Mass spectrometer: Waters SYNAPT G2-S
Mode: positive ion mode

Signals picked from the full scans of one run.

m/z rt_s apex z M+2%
124.956 276 3.4e2 - -
220.114 276 3.0e2 - -
151.923 280 1.4e3 - -
181.933 280 5.0e2 - -
149.907 280 2.3e2 - -
235.133 284 1.2e3 - -
147.080 284 1.0e3 - -
181.122 284 7.9e2 - -
261.112 284 4.1e2 - -
467.187 284 3.8e2 - -
277.139 284 3.5e2 - -
150.915 284 1.9e2 - -
118.066 288 1.7e3 - -
407.167 288 1.5e3 - -
291.121 288 1.0e3 - -
446.152 288 6.5e2 - -
129.070 288 5.7e2 - -
339.179 288 5.3e2 - -
102.014 288 3.4e2 - -
137.965 291 2.9e2 - -
411.164 296 1.7e3 - -
141.959 296 1.3e3 - -
191.143 296 1.2e3 - -
112.956 296 1.1e3 - -
167.917 296 8.7e2 - -
411.200 296 5.4e2 - -
287.100 296 5.2e2 - -
184.885 296 4.4e2 - -
193.133 296 4.2e2 - -
138.991 296 3.3e2 - -
315.125 296 2.2e2 - -
156.890 296 1.8e2 - -
411.160 299 1.3e3 - -
245.894 299 1.2e3 - -
142.967 299 8.8e2 - -
373.147 299 8.0e2 - -
385.144 299 6.5e2 - -
286.920 299 5.1e2 - -
145.931 299 4.0e2 - -
193.917 299 3.6e2 - -
103.957 299 2.8e2 - -
195.086 299 2.6e2 - -
177.902 299 2.1e2 - -
346.184 299 2.1e2 - -
111.969 299 1.9e2 - -
223.907 304 9.1e2 - -
208.944 304 8.4e2 - -
168.102 304 5.4e2 - -
113.940 304 4.4e2 - -
411.236 304 3.2e2 - -
177.957 304 2.3e2 - -
174.129 304 2.0e2 - -
289.103 308 1.9e3 - -
349.089 308 1.5e3 - -
283.086 308 1.4e3 - -
298.049 308 1.3e3 - -
265.143 308 1.2e3 - -
191.107 308 1.2e3 - -
149.097 308 1.1e3 - -
245.117 308 1.0e3 - -
199.022 308 1.0e3 - -
177.055 308 9.9e2 - -
263.126 308 9.4e2 - -
532.029 308 8.5e2 - -
517.069 308 7.7e2 - -
181.070 308 3.8e2 - -
247.893 308 3.0e2 - -
220.935 308 2.9e2 - -
185.117 308 2.3e2 - -
223.095 312 1.6e3 - -
473.240 312 1.3e3 - -
166.087 312 7.1e2 - -
214.918 312 6.2e2 - -
116.976 312 4.0e2 - -
166.959 312 3.4e2 - -
290.858 312 2.8e2 - -
133.912 312 2.0e2 - -
345.178 316 1.2e3 - -
194.118 316 9.7e2 - -
192.949 316 6.0e2 - -
195.068 316 5.2e2 - -
332.095 316 3.9e2 - -
131.049 316 3.5e2 - -
233.150 316 2.7e2 - -
280.099 316 2.3e2 - -
462.111 316 2.2e2 - -
471.218 316 2.0e2 - -
268.911 319 1.7e3 - -
218.928 319 1.3e3 - -
307.860 319 4.9e2 - -
309.938 319 3.9e2 - -
313.884 319 2.3e2 - -
233.080 324 1.8e3 - -
125.987 324 1.3e3 - -
236.939 324 1.2e3 - -
117.935 324 1.0e3 - -
217.158 324 9.3e2 - -
130.967 324 9.0e2 - -
237.936 324 4.8e2 - -
197.911 324 3.0e2 - -
285.882 324 2.8e2 - -
108.081 324 2.7e2 - -
227.884 324 2.4e2 - -
249.110 327 1.6e3 - -
191.941 327 6.7e2 - -
179.917 327 6.2e2 - -
149.024 327 4.1e2 - -
220.112 327 3.3e2 - -
319.147 327 2.4e2 - -
407.130 332 1.5e3 - -
126.972 332 1.2e3 - -
239.060 332 8.3e2 - -
207.110 332 4.2e2 - -
357.841 332 3.0e2 - -
123.081 335 1.8e3 - -
112.956 335 9.3e2 - -
159.079 335 5.0e2 - -
182.060 335 4.5e2 - -
124.086 335 4.3e2 - -
493.245 335 3.3e2 - -
282.223 335 3.1e2 - -
289.125 335 2.2e2 - -
245.077 340 1.5e3 - -
159.957 340 1.0e3 - -
250.901 340 6.5e2 - -
415.157 340 4.6e2 - -
231.137 344 1.8e3 - -
409.183 344 1.2e3 - -
589.310 344 9.4e2 - -
399.163 344 7.2e2 - -
131.087 344 5.1e2 - -
195.137 347 1.7e3 - -
345.188 347 1.3e3 - -
101.941 347 3.3e2 - -
486.232 352 1.9e3 - -
311.146 352 1.8e3 - -
269.135 352 1.5e3 - -
223.132 352 8.6e2 - -
373.146 352 4.3e2 - -
561.232 355 1.5e3 - -
345.206 355 1.1e3 - -
473.198 355 9.5e2 - -
253.141 355 8.1e2 - -
155.086 360 1.5e3 - -
217.159 360 1.5e3 - -
387.201 360 1.4e3 - -
157.102 360 1.3e3 - -
309.132 360 1.2e3 - -
195.118 360 8.5e2 - -
183.117 360 8.0e2 - -
479.154 360 5.4e2 - -
427.128 360 4.8e2 - -
219.138 364 1.8e3 - -
435.162 364 1.3e3 - -
173.096 364 1.3e3 - -
161.061 364 1.3e3 - -
205.122 364 1.3e3 - -
421.147 364 5.6e2 - -
167.107 368 1.5e3 - -
427.157 368 1.2e3 - -
433.149 368 8.1e2 - -
307.152 368 7.0e2 - -
107.086 372 1.7e3 - -
121.065 372 1.7e3 - -
143.086 372 1.3e3 - -
135.081 372 1.3e3 - -
165.070 372 1.3e3 - -
551.280 372 1.3e3 - -
236.168 372 1.2e3 - -
497.202 372 5.4e2 - -
214.986 372 5.4e2 - -
527.246 376 1.8e3 - -
254.146 376 9.1e2 - -
215.144 376 8.4e2 - -
215.108 376 7.8e2 - -
261.110 376 6.4e2 - -
148.113 376 5.3e2 - -
177.128 380 1.8e3 - -
321.168 380 1.6e3 - -
429.174 380 1.4e3 - -
550.269 380 1.2e3 - -
509.269 380 1.2e3 - -
166.085 380 1.1e3 - -
109.102 380 1.0e3 - -
433.144 380 9.7e2 - -
169.102 380 9.2e2 - -
189.127 380 9.1e2 - -
397.255 380 8.6e2 - -
421.183 380 7.8e2 - -
485.232 380 7.3e2 - -
185.116 380 6.7e2 - -
129.069 384 1.7e3 - -
605.256 384 1.6e3 - -
233.117 384 1.4e3 - -
137.097 384 1.3e3 - -
225.183 384 1.2e3 - -
171.118 384 1.1e3 - -
197.133 384 8.0e2 - -
207.138 384 7.5e2 - -
427.196 384 7.1e2 - -
555.275 384 7.0e2 - -
193.159 384 6.3e2 - -
107.050 384 5.6e2 - -
239.163 389 1.8e3 - -
221.117 389 1.7e3 - -
221.154 389 1.5e3 - -
201.164 389 1.5e3 - -
399.199 389 1.2e3 - -
118.066 389 1.2e3 - -
423.199 389 7.8e2 - -
251.163 389 5.7e2 - -
239.089 389 5.5e2 - -
247.169 392 1.6e3 - -
305.211 392 1.3e3 - -
273.185 392 1.3e3 - -
363.179 392 1.2e3 - -
177.164 392 1.2e3 - -
297.221 392 1.1e3 - -
395.240 392 1.1e3 - -
231.174 392 9.1e2 - -
307.151 392 8.6e2 - -
191.144 392 7.9e2 - -
259.132 392 7.9e2 - -
409.220 392 6.1e2 - -
511.252 397 1.9e3 - -
257.154 397 1.9e3 - -
261.147 397 1.3e3 - -
337.162 397 1.2e3 - -
163.112 397 1.1e3 - -
128.063 397 1.0e3 - -
275.201 397 9.7e2 - -
185.133 397 8.5e2 - -
233.078 397 8.0e2 - -
353.248 401 1.6e3 - -
429.208 401 1.6e3 - -
483.219 401 1.4e3 - -
553.259 401 1.2e3 - -
249.148 401 1.1e3 - -
203.143 401 1.0e3 - -
158.962 401 5.1e2 - -
138.055 404 1.5e3 - -
193.122 404 1.4e3 - -
339.178 404 1.1e3 - -
163.076 404 9.7e2 - -
165.128 404 8.8e2 - -
303.157 404 8.5e2 - -
433.184 404 7.4e2 - -
249.185 409 1.1e3 - -
521.270 409 1.1e3 - -
175.112 409 1.0e3 - -
319.151 409 6.8e2 - -
232.997 413 1.6e3 - -
393.224 413 1.5e3 - -
263.163 413 1.4e3 - -
141.018 413 1.2e3 - -
281.227 413 1.1e3 - -
333.168 413 8.8e2 - -
353.194 413 8.8e2 - -
243.211 413 8.6e2 - -
319.189 413 7.2e2 - -
181.073 413 7.0e2 - -
531.292 413 6.1e2 - -
351.215 413 6.0e2 - -
351.177 413 5.7e2 - -
261.185 413 5.0e2 - -
373.198 413 4.6e2 - -
144.991 417 1.8e3 - -
175.148 417 1.6e3 - -
463.193 417 1.3e3 - -
365.195 417 1.3e3 - -
217.123 417 1.2e3 - -
301.180 417 1.1e3 - -
537.266 417 1.1e3 - -
309.167 417 8.6e2 - -
375.213 417 8.4e2 - -
347.183 417 8.0e2 - -
391.209 417 7.4e2 - -
553.265 417 7.1e2 - -
149.133 421 1.7e3 - -
137.133 421 9.3e2 - -
303.195 421 7.4e2 - -
367.210 421 5.9e2 - -
291.157 426 1.4e3 - -
429.241 426 1.2e3 - -
207.139 426 9.1e2 - -
110.009 426 2.9e2 - -
377.230 429 1.1e3 - -
509.232 429 6.6e2 - -
163.148 433 1.1e3 - -
303.231 433 7.8e2 - -
321.242 433 6.9e2 - -
191.105 433 2.6e2 - -
128.063 438 1.7e3 - -
141.070 438 1.6e3 - -
279.232 438 1.5e3 - -
414.269 438 9.1e2 - -
143.086 438 7.8e2 - -
471.254 438 4.1e2 - -
505.236 438 3.6e2 - -
383.167 441 4.1e2 - -
185.114 441 3.8e2 - -
125.973 441 2.6e2 - -
288.922 441 2.5e2 - -
495.256 446 8.3e2 - -
217.032 446 7.8e2 - -
101.965 446 4.4e2 - -
297.186 446 3.8e2 - -
419.204 449 1.7e3 - -
385.220 449 1.1e3 - -
466.218 449 4.6e2 - -
187.125 449 4.3e2 - -
209.939 449 2.5e2 - -
205.123 449 2.2e2 - -
405.224 454 1.5e3 - -
184.887 454 1.0e3 - -
101.958 454 5.9e2 - -
407.202 454 5.6e2 - -
221.161 454 2.9e2 - -
100.015 454 2.6e2 - -
302.080 454 2.4e2 - -
287.161 454 2.3e2 - -
138.972 454 2.3e2 - -
493.276 457 1.1e3 - -
149.023 457 5.5e2 - -
397.184 457 5.2e2 - -
464.283 457 4.2e2 - -
243.884 457 3.9e2 - -
449.251 461 1.5e3 - -
323.183 461 8.4e2 - -
119.958 461 2.9e2 - -
377.177 461 2.6e2 - -
104.955 461 2.1e2 - -
339.251 466 1.1e3 - -
447.237 466 4.5e2 - -
359.216 466 1.8e2 - -
367.209 469 1.9e3 - -
143.960 469 7.5e2 - -
117.960 474 1.4e3 - -
293.172 474 4.4e2 - -
137.965 474 3.5e2 - -
158.965 474 3.0e2 - -
415.209 477 6.3e2 - -
119.088 477 5.8e2 - -
191.179 477 4.5e2 - -
132.057 477 3.8e2 - -
305.210 482 4.5e2 - -
140.996 482 4.4e2 - -
109.970 482 2.7e2 - -
116.963 482 2.5e2 - -
305.154 482 2.1e2 - -
301.175 482 1.7e2 - -
319.191 482 1.3e2 - -
239.162 485 1.7e3 - -
258.280 485 1.4e3 - -
353.209 485 1.1e3 - -
345.203 485 7.1e2 - -
179.063 485 4.4e2 - -
138.981 485 3.5e2 - -
280.098 485 3.3e2 - -
301.163 485 2.3e2 - -
172.153 485 2.2e2 - -
149.060 489 1.3e3 - -
126.960 489 1.0e3 - -
237.147 489 6.5e2 - -
116.973 489 4.1e2 - -
351.213 489 3.6e2 - -
112.968 489 3.3e2 - -
261.133 489 3.0e2 - -
283.187 493 4.5e2 - -
133.975 493 4.3e2 - -
405.171 493 3.9e2 - -
220.112 493 3.8e2 - -
295.225 493 2.5e2 - -
118.976 493 2.1e2 - -
221.115 493 1.7e2 - -
375.214 497 1.1e3 - -
286.311 497 8.1e2 - -
249.184 497 5.8e2 - -
103.076 497 2.2e2 - -
140.975 497 2.2e2 - -
385.179 502 1.4e3 1 -
401.149 502 5.3e2 - -
479.186 502 2.9e2 - -
291.192 502 2.7e2 - -
230.141 502 2.3e2 - -
299.219 505 1.4e3 - -
271.187 505 6.9e2 - -
259.168 505 5.7e2 - -
140.994 505 5.6e2 - -
142.986 505 3.8e2 - -
140.962 505 3.5e2 - -
120.081 505 1.9e2 - -
261.184 505 1.5e2 - -
436.343 510 9.4e2 - -
329.209 510 5.9e2 - -
156.043 510 5.8e2 - -
215.890 510 5.7e2 - -
143.981 510 5.1e2 - -
321.203 510 3.6e2 - -
128.957 510 3.3e2 - -
